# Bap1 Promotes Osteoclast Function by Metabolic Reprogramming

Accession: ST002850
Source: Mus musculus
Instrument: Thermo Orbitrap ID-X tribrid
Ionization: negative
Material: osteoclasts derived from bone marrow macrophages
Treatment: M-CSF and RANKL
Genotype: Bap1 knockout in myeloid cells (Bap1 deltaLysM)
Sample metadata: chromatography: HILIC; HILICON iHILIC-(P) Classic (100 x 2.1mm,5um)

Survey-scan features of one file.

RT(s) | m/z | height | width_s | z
372 | 73.029 | 6.0e3 | 32 | -
372 | 73.567 | 4.7e3 | 12 | -
372 | 384.113 | 4.2e3 | 9 | -
372 | 249.985 | 4.0e3 | 16 | -
372 | 144.078 | 3.3e3 | 7 | -
372 | 112.043 | 3.0e3 | 14 | -
372 | 323.055 | 2.0e3 | 16 | -
372 | 149.047 | 1.7e3 | 16 | -
372 | 516.158 | 1.4e3 | 9 | -
374 | 474.145 | 1.5e4 | 14 | 1
374 | 132.027 | 1.2e4 | 14 | -
374 | 248.024 | 7.0e3 | 11 | -
374 | 192.014 | 6.0e3 | 16 | -
374 | 211.997 | 3.5e3 | 13 | -
374 | 377.084 | 2.4e3 | 14 | -
374 | 133.052 | 2.3e3 | 30 | -
374 | 466.124 | 1.7e3 | 7 | -
376 | 123.902 | 3.3e4 | 9 | -
376 | 539.286 | 3.2e4 | 11 | 1
376 | 102.056 | 1.8e4 | 13 | -
376 | 365.135 | 1.6e4 | 11 | 1
376 | 166.029 | 1.4e4 | 13 | -
376 | 191.021 | 1.0e4 | 14 | -
376 | 540.284 | 6.8e3 | 9 | -
376 | 377.086 | 4.7e3 | 7 | -
376 | 532.132 | 4.2e3 | 7 | -
376 | 513.124 | 3.7e3 | 5 | -
376 | 404.104 | 2.9e3 | 9 | -
376 | 94.983 | 2.7e3 | 23 | -
376 | 130.041 | 2.4e3 | 22 | -
376 | 134.061 | 2.1e3 | 37 | -
376 | 381.044 | 1.8e3 | 11 | -
376 | 387.114 | 1.8e3 | 9 | -
376 | 206.013 | 1.7e3 | 7 | -
378 | 93.010 | 3.1e4 | 18 | -
378 | 112.052 | 2.6e4 | 14 | -
378 | 304.044 | 1.1e4 | 9 | 1
378 | 362.032 | 7.2e3 | 7 | -
378 | 363.098 | 6.0e3 | 11 | -
378 | 134.865 | 3.8e3 | 29 | -
378 | 215.067 | 3.6e3 | 11 | -
378 | 185.118 | 2.1e3 | 30 | -
378 | 124.052 | 1.7e3 | 32 | -
379 | 83.025 | 2.3e4 | 14 | -
379 | 130.087 | 2.1e4 | 28 | 1
379 | 272.089 | 7.9e3 | 9 | -
379 | 166.015 | 6.2e3 | 7 | -
379 | 343.020 | 3.8e3 | 9 | -
379 | 391.147 | 3.7e3 | 7 | -
379 | 137.024 | 3.1e3 | 20 | -
379 | 177.040 | 2.5e3 | 14 | -
379 | 113.061 | 2.3e3 | 49 | -
379 | 315.096 | 2.3e3 | 7 | -
379 | 212.835 | 2.3e3 | 30 | -
379 | 151.051 | 2.3e3 | 30 | -
379 | 200.069 | 2.1e3 | 11 | -
379 | 136.077 | 2.1e3 | 39 | -
379 | 161.010 | 2.0e3 | 11 | -
379 | 108.046 | 1.9e3 | 46 | -
379 | 327.309 | 1.9e3 | 34 | -
379 | 169.087 | 1.6e3 | 32 | -
379 | 153.067 | 1.6e3 | 16 | -
379 | 199.098 | 1.3e3 | 23 | -
381 | 146.046 | 3.4e4 | 13 | -
381 | 98.025 | 2.9e4 | 23 | -
381 | 306.050 | 2.1e4 | 9 | -
381 | 242.080 | 2.1e4 | 9 | -
381 | 99.020 | 1.9e4 | 39 | -
381 | 168.043 | 1.6e4 | 11 | -
381 | 93.001 | 1.2e4 | 27 | -
381 | 506.097 | 1.1e4 | 7 | 1
381 | 280.036 | 9.3e3 | 7 | -
381 | 495.042 | 8.2e3 | 7 | -
381 | 228.064 | 8.0e3 | 9 | -
381 | 264.109 | 8.0e3 | 9 | -
381 | 122.985 | 7.9e3 | 13 | -
381 | 95.962 | 7.0e3 | 11 | -
381 | 132.868 | 6.3e3 | 34 | -
381 | 193.035 | 5.1e3 | 18 | -
381 | 218.035 | 5.0e3 | 7 | -
381 | 207.015 | 4.7e3 | 11 | -
381 | 187.098 | 4.5e3 | 39 | -
381 | 233.078 | 3.8e3 | 16 | -
381 | 170.997 | 3.8e3 | 27 | -
381 | 141.021 | 3.6e3 | 25 | -
381 | 352.071 | 3.5e3 | 11 | -
381 | 167.035 | 3.1e3 | 13 | -
381 | 152.012 | 2.5e3 | 13 | -
381 | 214.833 | 2.2e3 | 32 | -
381 | 103.004 | 2.2e3 | 25 | -
381 | 334.071 | 2.1e3 | 13 | -
381 | 307.074 | 2.0e3 | 14 | -
381 | 173.045 | 2.0e3 | 18 | -
381 | 192.989 | 1.9e3 | 7 | -
381 | 179.055 | 1.9e3 | 32 | -
381 | 387.098 | 1.9e3 | 22 | -
381 | 141.030 | 1.9e3 | 27 | -
381 | 456.066 | 1.8e3 | 9 | -
381 | 155.071 | 1.8e3 | 41 | -
381 | 142.041 | 1.8e3 | 30 | -
381 | 157.052 | 1.7e3 | 20 | -
381 | 136.863 | 1.7e3 | 29 | -
381 | 144.057 | 1.6e3 | 29 | -
381 | 245.033 | 1.6e3 | 27 | -
381 | 172.098 | 1.5e3 | 20 | -
381 | 112.004 | 1.4e3 | 21 | -
381 | 248.973 | 1.3e3 | 34 | -
381 | 186.114 | 1.3e3 | 20 | -
381 | 235.953 | 1.3e3 | 14 | -
383 | 343.091 | 2.8e4 | 7 | 1
383 | 75.009 | 2.2e4 | 14 | -
383 | 321.130 | 1.6e4 | 7 | 1
383 | 647.067 | 1.4e4 | 7 | -
383 | 111.020 | 1.3e4 | 20 | -
383 | 225.065 | 1.2e4 | 11 | -
383 | 506.092 | 1.2e4 | 7 | 1
383 | 251.079 | 1.0e4 | 11 | -
383 | 229.083 | 8.7e3 | 11 | -
383 | 345.010 | 8.0e3 | 5 | -
383 | 144.975 | 8.0e3 | 22 | -
383 | 324.026 | 5.7e3 | 5 | -
383 | 211.001 | 5.5e3 | 13 | -
383 | 401.006 | 5.4e3 | 7 | -
383 | 423.030 | 3.2e3 | 11 | -
383 | 280.023 | 3.0e3 | 7 | -
383 | 252.073 | 3.0e3 | 5 | -
383 | 204.051 | 2.6e3 | 11 | -
383 | 80.757 | 2.6e3 | 9 | -
383 | 302.045 | 2.6e3 | 9 | -
383 | 216.981 | 2.5e3 | 13 | -
383 | 80.758 | 2.4e3 | 9 | -
383 | 382.100 | 2.4e3 | 9 | -
383 | 282.252 | 2.4e3 | 44 | -
383 | 171.139 | 2.3e3 | 37 | -
383 | 245.093 | 2.2e3 | 18 | -
383 | 205.072 | 2.1e3 | 14 | -
383 | 116.960 | 2.1e3 | 18 | -
383 | 87.004 | 2.1e3 | 20 | -
383 | 665.142 | 2.1e3 | 7 | -
383 | 201.113 | 1.9e3 | 25 | -
383 | 243.124 | 1.7e3 | 20 | -
383 | 120.046 | 1.7e3 | 34 | -
383 | 174.986 | 1.7e3 | 13 | -
383 | 135.945 | 1.6e3 | 21 | -
383 | 153.030 | 1.5e3 | 18 | -
383 | 120.067 | 1.5e3 | 36 | -
383 | 162.031 | 1.4e3 | 20 | -
383 | 165.067 | 1.3e3 | 25 | -
385 | 123.902 | 3.7e4 | 16 | -
385 | 129.019 | 1.4e4 | 13 | -
385 | 148.033 | 1.1e4 | 11 | 1
385 | 251.004 | 6.7e3 | 9 | -
385 | 121.029 | 6.3e3 | 22 | -
385 | 269.089 | 5.8e3 | 11 | -
385 | 68.014 | 5.3e3 | 22 | -
385 | 81.046 | 3.2e3 | 23 | -
385 | 198.954 | 2.2e3 | 36 | -
385 | 172.063 | 2.0e3 | 20 | -
385 | 144.030 | 1.9e3 | 32 | -
385 | 135.971 | 1.7e3 | 18 | -
385 | 117.056 | 1.7e3 | 34 | -
385 | 328.981 | 1.5e3 | 7 | -
385 | 138.987 | 1.3e3 | 13 | -
387 | 168.991 | 3.6e4 | 11 | -
387 | 83.025 | 2.6e4 | 16 | -
387 | 253.050 | 1.8e4 | 11 | -
387 | 145.014 | 6.0e3 | 13 | -
387 | 94.982 | 5.2e3 | 20 | -
387 | 119.025 | 4.8e3 | 30 | -
387 | 260.125 | 3.0e3 | 7 | -
387 | 127.040 | 1.9e3 | 48 | -
387 | 103.015 | 1.8e3 | 23 | -
387 | 74.026 | 1.7e3 | 9 | -
387 | 88.988 | 1.7e3 | 22 | -
387 | 213.113 | 1.7e3 | 23 | -
387 | 144.020 | 1.5e3 | 13 | -
387 | 143.046 | 1.4e3 | 18 | -
387 | 331.072 | 1.4e3 | 25 | -
387 | 159.103 | 1.3e3 | 25 | -
388 | 203.067 | 3.2e4 | 9 | -
388 | 236.031 | 1.9e4 | 9 | -
388 | 152.002 | 1.8e4 | 18 | -
388 | 185.057 | 1.4e4 | 9 | -
388 | 538.082 | 1.3e4 | 7 | -
388 | 100.986 | 1.2e4 | 9 | -
388 | 133.014 | 9.3e3 | 13 | -
388 | 130.062 | 7.9e3 | 5 | -
388 | 154.947 | 7.2e3 | 20 | -
388 | 397.114 | 7.2e3 | 7 | -
388 | 172.958 | 6.9e3 | 18 | -
388 | 141.067 | 6.6e3 | 11 | -
388 | 103.040 | 6.1e3 | 59 | -
388 | 352.997 | 5.5e3 | 7 | -
388 | 159.030 | 4.5e3 | 7 | -
388 | 179.056 | 3.9e3 | 13 | -
388 | 167.002 | 3.1e3 | 11 | -
388 | 194.997 | 2.9e3 | 9 | -
388 | 171.066 | 2.8e3 | 21 | -
388 | 156.041 | 2.6e3 | 16 | -
388 | 101.061 | 2.5e3 | 32 | -
